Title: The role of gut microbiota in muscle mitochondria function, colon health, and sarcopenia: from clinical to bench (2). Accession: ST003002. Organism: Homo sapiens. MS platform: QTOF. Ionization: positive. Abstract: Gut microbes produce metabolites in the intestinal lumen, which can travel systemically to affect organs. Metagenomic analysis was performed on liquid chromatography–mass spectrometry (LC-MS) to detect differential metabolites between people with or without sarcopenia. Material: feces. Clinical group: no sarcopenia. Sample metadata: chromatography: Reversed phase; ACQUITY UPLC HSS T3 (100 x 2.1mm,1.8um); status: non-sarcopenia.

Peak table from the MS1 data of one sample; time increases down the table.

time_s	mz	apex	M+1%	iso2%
50	84.045	1.2e3	-	-
50	90.056	1.2e3	-	-
50	321.165	1.1e3	-	-
50	148.061	9.6e2	-	-
50	130.050	9.2e2	-	-
50	140.071	8.8e2	-	-
50	189.124	7.9e2	-	-
50	245.113	7.3e2	-	-
50	149.107	7.3e2	-	-
50	56.050	7.1e2	-	-
50	176.093	6.9e2	-	-
50	124.039	5.5e2	-	-
50	176.128	4.8e2	-	-
50	333.057	3.1e2	-	-
50	203.140	1.1e3	-	-
50	246.107	6.9e2	-	-
50	112.087	6.1e2	-	-
50	219.134	4.9e2	-	-
51	200.175	1.2e3	-	-
51	168.065	8.4e2	-	-
51	347.145	8.3e2	-	-
51	233.149	5.8e2	-	-
51	99.092	3.4e2	-	-
51	288.191	7.8e2	-	-
51	244.202	7.1e2	-	-
51	303.155	6.5e2	-	-
51	162.058	3.5e2	-	-
52	253.095	1.2e3	-	-
52	237.121	1.2e3	-	-
52	150.059	6.5e2	-	-
53	82.997	5.6e2	-	-
53	74.983	5.2e2	-	-
53	160.180	3.8e2	-	-
53	234.181	1.0e3	-	-
53	90.507	9.4e2	-	-
53	129.514	8.4e2	-	-
53	381.037	7.5e2	-	-
53	397.013	7.2e2	-	-
53	116.977	6.8e2	-	-
53	334.978	6.7e2	-	-
